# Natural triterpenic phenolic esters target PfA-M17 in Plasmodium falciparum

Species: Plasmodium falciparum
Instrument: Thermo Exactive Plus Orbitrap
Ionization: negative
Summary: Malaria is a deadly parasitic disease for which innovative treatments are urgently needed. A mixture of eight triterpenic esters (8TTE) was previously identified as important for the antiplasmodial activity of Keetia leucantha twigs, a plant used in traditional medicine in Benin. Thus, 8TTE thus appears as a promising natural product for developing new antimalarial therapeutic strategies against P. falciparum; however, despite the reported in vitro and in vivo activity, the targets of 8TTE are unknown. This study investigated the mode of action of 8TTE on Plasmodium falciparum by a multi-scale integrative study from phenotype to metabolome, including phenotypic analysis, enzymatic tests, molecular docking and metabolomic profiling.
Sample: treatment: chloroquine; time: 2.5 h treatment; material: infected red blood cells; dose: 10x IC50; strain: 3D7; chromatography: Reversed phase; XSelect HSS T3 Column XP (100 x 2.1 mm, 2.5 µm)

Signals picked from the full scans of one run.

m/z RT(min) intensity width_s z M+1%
345.069 6.94 1.2e6 10 1 14
314.904 6.94 1.2e6 7 - -
116.928 6.94 1.0e6 7 - -
412.881 6.94 9.5e5 9 - -
194.941 6.94 4.6e5 2 - -
196.950 6.95 2.3e6 3 - -
98.973 6.97 1.6e6 5 - -
510.857 6.97 5.6e5 8 - -
194.966 6.98 4.5e5 2 - -
96.996 6.98 7.9e5 2 - -
119.034 6.99 8.5e5 39 - -
216.927 6.99 8.0e5 4 - -
231.098 7.00 1.6e6 9 1 10
98.973 7.01 4.5e6 3 - -
294.926 7.01 4.3e6 4 - -
156.990 7.01 2.6e6 4 - -
292.911 7.01 1.1e6 13 - -
292.933 7.02 1.2e6 18 - -
116.928 7.03 1.2e6 25 - -
176.056 7.03 7.4e5 16 - -
158.925 7.05 1.3e6 5 - -
139.980 7.05 1.1e6 9 - -
245.042 7.06 1.1e6 12 - -
402.090 7.06 6.0e5 11 - -
292.887 7.06 4.8e5 4 - -
195.021 7.09 1.3e6 9 - -
684.828 7.10 2.2e6 20 - -
588.856 7.10 4.2e5 20 - -
194.937 7.11 1.1e6 10 - -
390.888 7.12 4.3e5 10 - -
194.870 7.13 1.5e6 13 - -
391.903 7.13 5.2e5 19 - -
96.943 7.15 3.3e6 2 - -
292.913 7.15 2.9e6 10 - -
195.020 7.15 1.6e6 7 - -
398.884 7.15 5.3e5 18 - -
293.059 7.15 4.8e5 15 - -
158.925 7.17 1.9e6 9 - -
139.979 7.17 1.8e6 13 - -
194.558 7.17 9.0e5 4 - -
537.736 7.17 7.3e5 15 - -
490.879 7.17 6.7e5 21 - -
496.861 7.17 5.5e5 26 - -
195.335 7.17 4.1e5 5 - -
392.903 7.18 2.1e6 20 - -
782.804 7.18 6.1e5 18 - -
177.939 7.18 5.7e5 15 - -
176.932 7.19 2.4e6 8 - -
300.908 7.19 5.4e5 25 - -
195.242 7.19 4.9e5 3 - -
194.926 7.20 1.9e6 4 - -
292.886 7.20 6.8e5 3 - -
390.912 7.20 5.1e5 20 - -
176.918 7.20 5.1e5 2 - -
122.965 7.22 1.5e6 21 - -
132.946 7.22 7.8e5 26 - -
194.951 7.24 4.5e6 3 - -
194.952 7.24 1.8e6 3 - -
158.925 7.24 1.6e6 5 - -
194.955 7.24 1.2e6 7 - -
292.915 7.25 2.4e6 7 - -
194.871 7.26 9.0e5 7 - -
194.967 7.26 7.9e5 3 - -
121.969 7.26 4.3e5 23 - -
194.966 7.27 8.7e5 7 - -
194.942 7.29 2.8e6 3 - -
89.024 7.30 4.7e5 6 - -
141.016 7.31 6.1e5 3 - -
178.972 7.31 5.3e5 4 - -
96.962 7.32 1.5e6 3 - -
122.965 7.32 1.3e6 2 - -
96.943 7.32 1.3e6 6 - -
220.942 7.32 1.3e6 30 - -
292.915 7.32 1.1e6 5 - -
177.040 7.34 8.5e5 5 - -
166.972 7.34 4.2e5 10 - -
193.035 7.35 2.0e6 6 - -
510.857 7.35 6.2e5 7 - -
122.965 7.35 1.2e6 6 - -
412.881 7.35 1.2e6 9 - -
178.972 7.36 1.3e6 4 - -
204.123 7.36 9.2e5 5 1 11
216.927 7.36 8.8e5 5 - -
110.975 7.36 6.2e5 4 - -
552.951 7.38 1.5e6 5 1 8
650.927 7.38 5.4e5 5 1 9
153.103 7.38 5.2e5 4 1 9
140.976 7.39 3.6e6 6 - -
208.952 7.39 5.7e5 4 - -
519.050 7.40 2.5e6 4 1 12
141.016 7.40 2.3e6 5 - -
288.217 7.40 5.7e5 5 1 18
617.026 7.40 4.7e5 4 1 15
216.927 7.41 1.2e6 3 - -
304.229 7.42 9.9e5 4 1 15
429.056 7.43 1.6e6 5 1 12
150.055 7.43 6.7e5 4 - -
217.002 7.43 6.1e5 5 1 8
110.975 7.44 1.3e6 9 - -
208.952 7.44 1.1e6 4 - -
130.944 7.44 4.6e5 13 - -
204.123 7.47 6.3e5 6 - -
280.238 7.48 3.6e6 4 1 18
345.274 7.48 1.6e6 4 1 19
344.243 7.48 1.1e6 4 1 20
172.134 7.48 1.0e6 5 1 10
273.217 7.48 9.2e5 4 1 14
218.102 7.48 8.8e5 4 1 10
275.196 7.48 8.1e5 3 1 13
219.086 7.48 8.1e5 4 1 12
332.243 7.48 6.8e5 4 1 16
142.972 7.48 6.2e5 4 - -
221.102 7.48 6.1e5 3 - -
235.118 7.48 6.1e5 4 1 12
203.092 7.48 6.0e5 5 1 9
290.196 7.48 5.8e5 5 1 13
158.081 7.48 5.4e5 4 - -
174.113 7.48 5.1e5 4 - -
272.186 7.48 5.0e5 6 1 15
159.066 7.48 5.0e5 4 - -
127.040 7.48 5.0e5 3 - -
228.159 7.48 5.0e5 4 - -
229.191 7.48 4.9e5 3 - -
193.035 7.49 3.1e6 10 1 6
103.040 7.49 3.1e6 4 1 5
89.024 7.49 2.6e6 4 1 3
245.113 7.49 1.9e6 3 1 10
314.904 7.49 1.1e6 3 - -
236.077 7.49 1.0e6 8 1 9
327.168 7.49 1.0e6 3 1 15
202.144 7.49 9.7e5 4 1 10
372.080 7.49 8.7e5 5 1 11
101.024 7.49 8.2e5 4 - -
158.118 7.49 8.1e5 4 1 9
348.193 7.49 7.0e5 2 - -
290.152 7.49 5.0e5 2 - -
216.927 7.50 3.2e6 3 - -
321.230 7.50 2.1e6 3 1 17
402.090 7.50 1.6e6 3 1 10
119.034 7.50 1.5e6 6 1 5
174.956 7.50 1.3e6 4 - -
320.198 7.50 1.1e6 3 1 17
308.199 7.50 9.3e5 3 1 14
155.001 7.50 7.3e5 5 - -
201.016 7.50 6.1e5 2 - -
211.000 7.50 5.6e5 4 - -
321.194 7.50 5.4e5 3 - -
198.917 7.50 5.4e5 3 - -
423.028 7.50 5.1e5 4 1 12
187.000 7.50 4.8e5 3 - -
96.971 7.50 4.4e5 2 - -
164.956 7.50 4.3e5 3 - -
154.928 7.51 2.6e6 3 - -
316.215 7.51 1.2e6 4 1 18
387.008 7.51 1.1e6 5 - -
211.073 7.51 1.0e6 4 1 8
322.170 7.51 9.6e5 2 - -
156.924 7.51 7.8e5 3 - -
349.053 7.51 6.2e5 5 1 10
324.167 7.51 5.6e5 2 - -
197.058 7.51 5.4e5 4 - -
266.152 7.51 5.1e5 3 1 17
248.141 7.51 4.2e5 4 1 11
177.040 7.52 4.6e6 8 1 7
250.157 7.52 1.8e6 2 1 12
134.943 7.52 1.8e6 7 - -
284.154 7.52 1.8e6 2 1 14
249.173 7.52 1.5e6 4 1 13
286.134 7.52 1.0e6 2 1 10
270.139 7.52 7.0e5 3 1 12
116.972 7.52 6.5e5 4 - -
195.042 7.52 5.5e5 5 - -
264.172 7.52 4.4e5 4 1 22
87.045 7.53 4.6e6 4 - -
216.092 7.53 2.0e6 3 1 9
214.113 7.53 7.4e5 3 - -
216.109 7.53 5.0e5 3 - -
134.894 7.54 1.3e6 4 - -
204.091 7.55 1.1e6 31 1 9
197.807 7.56 3.9e6 5 1 2
229.011 7.56 3.3e6 5 1 5
195.810 7.56 3.1e6 4 1 2
92.928 7.56 7.5e5 12 - -
326.987 7.56 5.6e5 4 1 7
94.925 7.56 4.8e5 11 - -
325.114 7.57 1.0e6 5 1 14
326.063 7.57 8.3e5 5 1 13
272.088 7.58 7.2e5 5 1 10
87.045 7.60 3.9e6 2 - -
87.045 7.62 3.9e6 2 - -
171.006 7.63 3.3e6 2 - -
206.982 7.68 5.3e5 7 1 3
268.982 7.69 6.7e5 7 1 4
172.009 7.69 4.8e5 7 - -
87.045 7.70 3.7e6 5 - -
290.087 7.70 6.6e5 8 1 13
132.946 7.73 1.6e6 6 - -
89.024 7.74 9.0e5 2 - -
260.153 7.77 2.8e6 14 - -
197.807 7.78 9.1e5 2 - -
87.045 7.80 3.4e6 2 - -
233.077 7.80 7.9e5 5 1 9
226.144 7.80 6.8e5 15 - -
125.000 7.81 1.6e6 2 - -
195.810 7.82 7.0e5 4 - -
157.025 7.83 1.5e6 5 1 5
203.066 7.83 5.5e5 4 1 7
141.016 7.86 4.4e5 2 - -
128.035 7.88 4.5e6 2 - -
197.807 7.89 2.9e6 5 1 2
125.001 7.89 2.8e6 2 1 4
195.810 7.89 2.1e6 4 1 2
171.027 7.89 1.0e6 4 1 6
146.982 7.89 9.2e5 3 - -
187.000 7.89 5.6e5 3 - -
194.946 7.90 1.1e6 9 - -
132.946 7.91 2.2e6 27 - -
155.001 7.91 7.8e5 22 - -
201.100 7.91 7.2e5 14 1 4
134.894 7.92 1.2e6 20 - -
164.011 7.94 4.0e6 5 1 6
144.029 7.94 3.6e6 5 1 6
126.019 7.94 2.3e6 5 1 5
103.040 7.94 1.6e6 7 1 5
226.011 7.95 6.3e5 5 - -
185.993 7.95 5.2e5 5 1 6
92.928 7.98 1.1e6 10 - -
250.157 8.01 4.8e5 33 - -
216.092 8.02 2.9e6 33 1 9
246.977 8.03 1.1e6 7 1 6
211.000 8.04 1.5e6 7 1 5
370.008 8.04 8.4e5 7 1 12
110.985 8.05 2.6e6 3 - -
290.042 8.05 4.7e5 7 1 11
229.011 8.06 4.3e6 16 1 6
334.032 8.06 3.0e6 7 - -
287.051 8.06 1.4e6 6 1 10
110.985 8.09 4.0e6 2 1 1
116.972 8.09 1.5e6 12 - -
146.961 8.09 7.2e5 7 - -
110.985 8.11 4.2e6 5 1 1
103.040 8.11 1.6e6 3 - -
321.230 8.11 8.2e5 31 - -
156.990 8.11 6.1e5 12 - -
192.987 8.11 4.4e5 7 - -
92.928 8.12 1.2e6 7 - -
265.168 8.12 7.0e5 34 - -
168.943 8.12 6.8e5 7 - -
284.154 8.13 8.2e5 35 - -
286.151 8.13 5.4e5 34 - -
156.924 8.13 4.5e5 34 - -
103.040 8.18 3.1e6 4 - -
289.032 8.18 1.6e6 18 1 8
249.054 8.21 4.0e6 6 1 9
103.040 8.21 3.1e6 2 - -
205.983 8.21 4.1e5 8 - -
252.173 8.22 4.7e5 33 1 16
259.021 8.23 2.0e6 19 1 7
195.042 8.23 1.9e6 67 - -
154.928 8.23 1.4e6 34 - -
217.002 8.23 1.2e6 32 - -
197.039 8.23 6.8e5 34 - -
103.040 8.24 3.3e6 7 - -
116.972 8.24 1.8e6 21 1 3
213.070 8.24 7.1e5 63 - -
92.928 8.27 1.4e6 15 - -
247.092 8.28 3.6e6 6 1 10
127.001 8.29 7.3e5 27 - -
283.069 8.29 4.9e5 6 1 9
171.006 8.31 1.0e6 11 1 4
94.925 8.31 9.1e5 35 - -
160.998 8.31 6.8e5 20 1 5
118.969 8.31 6.5e5 31 - -
103.040 8.34 3.1e6 2 - -
89.024 8.34 3.0e6 2 - -
218.089 8.35 1.6e6 6 - -
223.019 8.35 1.3e6 24 1 7
211.073 8.38 2.2e6 64 - -
239.058 8.38 1.3e6 5 1 11
499.250 8.38 5.9e5 5 1 19
217.082 8.40 1.4e6 6 - -
253.059 8.40 5.0e5 6 - -
114.895 8.41 1.1e6 6 - -
116.893 8.41 9.3e5 5 - -
386.001 8.45 4.6e5 5 1 11
159.065 8.46 4.7e5 25 - -
342.052 8.48 6.6e5 10 1 10
307.074 8.49 1.3e6 9 - -
404.052 8.55 1.6e6 12 1 11
306.067 8.55 7.0e5 4 - -
160.061 8.56 1.7e6 6 1 6
364.034 8.56 7.9e5 13 1 12
635.140 8.56 6.3e5 10 1 24
89.024 8.57 3.1e6 5 - -
322.169 8.58 5.6e5 6 1 14
128.035 8.61 4.3e5 31 - -
89.024 8.62 3.1e6 3 - -
229.011 8.62 7.5e5 12 1 6
216.092 8.63 1.0e6 20 - -
218.089 8.63 7.3e5 19 - -
116.972 8.65 1.7e6 8 - -
94.925 8.65 5.1e5 21 - -
194.094 8.70 1.8e6 54 1 9
92.928 8.70 7.6e5 21 - -
156.924 8.70 4.2e5 26 - -
116.972 8.71 1.8e6 19 1 3
219.086 8.71 1.6e6 21 - -
178.972 8.71 1.6e6 10 - -
154.928 8.71 1.3e6 25 - -
160.998 8.71 1.1e6 27 - -
171.027 8.71 9.3e5 30 - -
146.982 8.71 4.4e5 24 - -
322.043 8.77 2.7e6 11 1 10
178.972 8.81 1.8e6 18 - -
127.001 8.83 1.4e6 52 - -
130.050 8.89 2.3e6 2 - -
116.928 8.89 5.5e5 33 - -
198.051 8.91 8.9e5 7 1 14
130.050 8.94 3.8e6 5 1 5
88.040 8.95 5.7e5 7 - -
96.969 9.01 4.3e6 7 - -
146.965 9.02 2.2e6 2 - -
103.040 9.06 3.6e6 4 - -
119.946 9.06 7.4e5 10 - -
124.983 9.07 1.7e6 5 - -
97.965 9.07 9.2e5 8 - -
143.991 9.08 2.6e6 8 1 3
188.017 9.08 1.2e6 8 1 4
181.946 9.09 5.1e5 10 - -
171.986 9.09 4.7e5 8 - -
103.040 9.10 3.8e6 2 - -
168.990 9.12 3.5e6 8 - -
155.009 9.13 3.2e6 7 1 5
111.020 9.13 4.7e5 6 - -
146.965 9.14 1.2e6 4 - -
273.037 9.15 4.5e5 14 1 9
87.008 9.20 2.8e6 7 - -
219.086 9.21 2.2e6 43 1 11
89.024 9.21 1.8e6 20 - -
156.990 9.22 1.2e6 51 - -
159.065 9.22 9.5e5 55 - -
250.993 9.22 7.5e5 15 - -
155.032 9.22 6.5e5 22 - -
87.008 9.25 3.2e6 2 - -
169.047 9.26 1.0e6 20 1 7
223.019 9.27 2.9e6 49 - -
249.054 9.27 2.6e6 8 1 9
181.009 9.27 9.9e5 19 - -
121.031 9.27 5.8e5 76 - -
99.006 9.28 9.2e5 20 - -
155.001 9.29 9.6e5 50 - -
110.975 9.29 4.8e5 6 - -
214.180 9.30 4.0e6 10 - -
217.002 9.31 1.8e6 56 - -
185.042 9.32 2.6e6 22 - -
308.124 9.32 1.2e6 8 1 14
218.139 9.37 4.1e6 60 - -
200.165 9.37 2.7e6 21 1 13
296.183 9.37 4.7e5 14 1 14
158.118 9.38 3.8e6 21 - -
89.024 9.38 1.6e6 7 - -
201.025 9.38 8.7e5 59 - -
113.022 9.38 4.7e5 20 - -
115.040 9.39 6.9e5 12 - -
144.967 9.40 4.5e5 13 - -
169.011 9.41 3.3e6 11 1 6
213.037 9.42 5.4e5 9 1 9
197.006 9.43 8.8e5 5 1 7
100.040 9.46 1.2e6 62 - -
119.034 9.51 6.0e5 2 - -
540.051 9.54 2.0e6 7 1 14
601.076 9.54 4.9e5 6 2 43
217.002 9.55 1.0e6 2 - -
218.139 9.60 2.8e6 5 - -
200.165 9.62 2.7e6 5 - -
217.002 9.62 1.5e6 5 - -
223.019 9.62 1.4e6 4 - -
364.117 9.66 4.5e5 6 1 12
218.139 9.67 2.7e6 2 - -
223.019 9.67 1.8e6 2 - -
217.002 9.67 1.7e6 2 - -
300.134 9.68 4.6e5 7 1 18
306.075 9.68 4.4e5 33 1 12
194.095 9.75 5.3e5 40 1 9
185.042 9.76 2.0e6 65 1 7
158.118 9.78 3.7e6 43 - -
223.019 9.78 2.2e6 7 - -
178.972 9.78 8.7e5 98 - -
320.091 9.80 1.1e6 7 1 12
215.184 9.84 4.0e6 19 - -
200.165 9.84 3.5e6 17 - -
218.139 9.88 3.0e6 59 - -
223.019 9.88 2.3e6 7 1 8
173.002 9.88 7.1e5 7 - -
156.990 9.92 6.1e5 111 - -
200.165 9.96 3.4e6 6 - -
215.183 10.00 4.2e6 6 - -
223.019 10.03 2.2e6 4 - -
200.165 10.04 3.3e6 2 - -
223.019 10.10 2.3e6 7 - -
